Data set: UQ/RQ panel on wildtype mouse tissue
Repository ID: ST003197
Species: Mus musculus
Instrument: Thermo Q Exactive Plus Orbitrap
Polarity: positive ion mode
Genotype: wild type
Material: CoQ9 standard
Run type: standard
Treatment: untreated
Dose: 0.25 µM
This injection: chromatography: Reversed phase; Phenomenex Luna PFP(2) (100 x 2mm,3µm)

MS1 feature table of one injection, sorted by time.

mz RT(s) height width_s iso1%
946.708 464 2.1e4 9 -
729.405 464 2.1e4 12 -
772.607 464 2.0e4 5 -
966.739 464 2.0e4 10 -
643.440 464 1.9e4 7 -
666.458 464 1.8e4 76 -
849.624 464 1.7e4 8 -
667.449 464 1.7e4 7 -
746.557 464 1.6e4 13 -
960.721 464 1.6e4 24 -
817.591 464 1.6e4 42 -
950.682 465 3.1e4 21 -
888.757 465 2.8e4 9 -
901.669 465 2.6e4 7 -
904.673 465 1.8e4 17 -
747.547 465 1.6e4 17 -
944.718 466 3.0e4 26 -
851.606 466 1.9e4 28 -
716.557 466 1.8e4 11 -
890.791 466 1.8e4 11 -
853.721 466 1.7e4 17 -
959.710 467 2.4e4 17 -
948.700 467 2.3e4 13 -
693.479 467 2.2e4 8 30
737.542 467 1.9e4 4 -
877.737 467 2.5e4 3 -
793.583 467 2.5e4 42 55
861.616 468 1.7e4 9 -
647.474 469 3.1e4 9 -
900.693 469 2.1e4 4 -
771.603 469 2.1e4 6 -
829.613 469 2.2e4 16 -
856.656 469 2.1e4 6 -
789.596 469 1.8e4 14 -
859.683 470 3.0e4 15 -
837.591 470 2.9e4 7 -
890.686 470 2.6e4 4 -
809.564 470 2.2e4 6 -
653.474 470 1.6e4 8 -
899.741 471 4.0e4 12 -
952.702 471 2.1e4 7 -
946.725 471 1.9e4 14 -
631.562 471 1.8e4 52 -
954.730 471 2.6e4 41 -
952.719 471 2.3e4 10 -
971.723 471 1.7e4 6 -
770.618 471 1.6e4 7 -
839.665 472 3.8e4 18 -
645.448 472 2.5e4 7 -
814.623 472 2.3e4 6 -
930.658 472 2.2e4 4 -
902.710 472 1.9e4 4 -
970.732 472 1.7e4 28 -
812.607 472 1.7e4 7 -
731.551 472 1.7e4 6 -
903.667 472 3.1e4 17 -
797.553 472 2.2e4 5 -
961.701 472 1.9e4 15 -
815.640 474 1.8e4 8 -
890.787 475 1.9e4 4 -
839.652 476 3.9e4 4 -
903.638 476 3.9e4 4 -
858.672 476 3.6e4 64 -
825.584 476 2.9e4 13 -
888.777 476 2.8e4 6 -
961.719 476 2.6e4 12 -
955.717 476 2.6e4 41 65
771.576 476 2.5e4 7 -
861.605 476 2.2e4 6 -
611.595 476 2.2e4 6 -
900.780 476 1.7e4 6 -
890.684 477 3.1e4 6 -
729.423 477 2.3e4 21 -
645.456 477 2.4e4 6 -
693.470 477 2.2e4 9 -
862.767 477 1.9e4 9 -
970.740 477 1.7e4 7 -
810.549 478 2.0e4 19 -
877.741 479 2.7e4 7 -
963.713 479 2.6e4 17 -
880.655 479 2.6e4 5 -
605.417 479 2.4e4 12 -
631.477 479 2.3e4 9 -
853.615 479 2.1e4 6 -
716.558 479 1.9e4 6 -
784.600 479 1.8e4 10 -
890.795 479 1.6e4 4 -
635.465 480 1.9e4 7 -
697.657 480 1.8e4 7 -
786.580 480 2.1e4 5 -
880.620 481 2.6e4 2 -
890.661 481 3.2e4 8 -
823.583 481 2.0e4 4 -
877.629 481 1.8e4 2 -
758.576 481 1.7e4 15 -
861.622 481 1.6e4 3 -
783.581 481 2.5e4 3 -
645.446 481 2.2e4 1 -
864.646 481 2.1e4 3 -
838.624 481 2.0e4 2 -
